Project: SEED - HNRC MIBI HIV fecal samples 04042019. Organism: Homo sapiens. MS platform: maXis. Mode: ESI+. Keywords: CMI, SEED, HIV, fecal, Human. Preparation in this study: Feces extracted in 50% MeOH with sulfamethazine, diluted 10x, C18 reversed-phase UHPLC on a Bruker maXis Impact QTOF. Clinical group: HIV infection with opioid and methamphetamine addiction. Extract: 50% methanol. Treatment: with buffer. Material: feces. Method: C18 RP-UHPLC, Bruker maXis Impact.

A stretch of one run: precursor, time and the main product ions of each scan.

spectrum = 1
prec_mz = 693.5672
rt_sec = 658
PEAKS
(90.9754 3) (158.9644 2) (216.9273 3) (226.9556 3) (323.2769 3) (341.2877 3) (353.2688 5) (416.3191 3) (527.4055 4) (528.4098 2)
(633.1439 2) (691.4785 2) (691.5823 2) (693.5701 100)

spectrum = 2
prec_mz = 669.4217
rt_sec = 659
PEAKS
(158.9636 5) (226.9539 8) (341.2887 8) (416.3190 11) (669.4209 100)

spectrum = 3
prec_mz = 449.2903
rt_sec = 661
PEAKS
(187.0357 12) (447.2628 7) (449.2903 100)

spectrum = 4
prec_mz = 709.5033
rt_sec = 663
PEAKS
(641.5134 100) (642.5167 50) (643.5220 8) (706.1514 6) (706.4839 9) (706.8262 4) (707.1704 5)

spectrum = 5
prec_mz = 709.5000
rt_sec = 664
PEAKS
(90.9773 5) (641.5154 100) (642.5140 48) (643.5302 8) (706.1512 9) (706.4832 21) (706.8154 18) (707.1566 19) (707.4929 5)

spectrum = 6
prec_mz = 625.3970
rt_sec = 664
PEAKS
(477.9924 5) (540.0067 13) (622.0310 100) (623.0334 25) (625.3963 23)

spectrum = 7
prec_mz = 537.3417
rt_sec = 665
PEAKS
(282.2821 11) (299.3048 4) (497.2822 5) (537.3416 100)

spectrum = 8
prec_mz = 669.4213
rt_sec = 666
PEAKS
(669.4198 100)

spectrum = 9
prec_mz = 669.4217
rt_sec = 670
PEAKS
(226.9471 5) (666.6093 4) (667.4404 6) (667.5474 11) (669.4211 100)

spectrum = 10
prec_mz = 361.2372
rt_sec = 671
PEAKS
(90.9787 8) (361.2366 100)

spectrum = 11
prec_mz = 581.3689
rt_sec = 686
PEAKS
(579.5009 11) (581.3677 100)

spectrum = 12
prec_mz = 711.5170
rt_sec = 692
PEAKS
(226.9545 4) (643.5289 100) (644.5323 43) (645.5278 6)

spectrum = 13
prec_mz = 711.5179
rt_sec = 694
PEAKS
(158.9633 4) (327.2268 5) (643.5286 100) (644.5313 50) (645.5356 11) (709.1689 7)

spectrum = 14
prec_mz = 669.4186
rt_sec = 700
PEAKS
(226.9532 5) (666.7979 14) (667.1301 13) (667.4631 10) (669.4235 100)

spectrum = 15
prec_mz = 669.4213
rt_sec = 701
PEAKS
(90.9776 5) (120.0030 5) (666.7906 12) (667.1273 16) (667.4658 13) (667.7978 7) (669.4189 100)

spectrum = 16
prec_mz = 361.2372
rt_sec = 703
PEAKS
(90.9777 5) (158.9660 4) (361.2361 100)

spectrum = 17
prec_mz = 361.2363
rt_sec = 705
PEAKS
(90.9786 8) (121.1007 5) (249.1092 7) (361.2360 100)
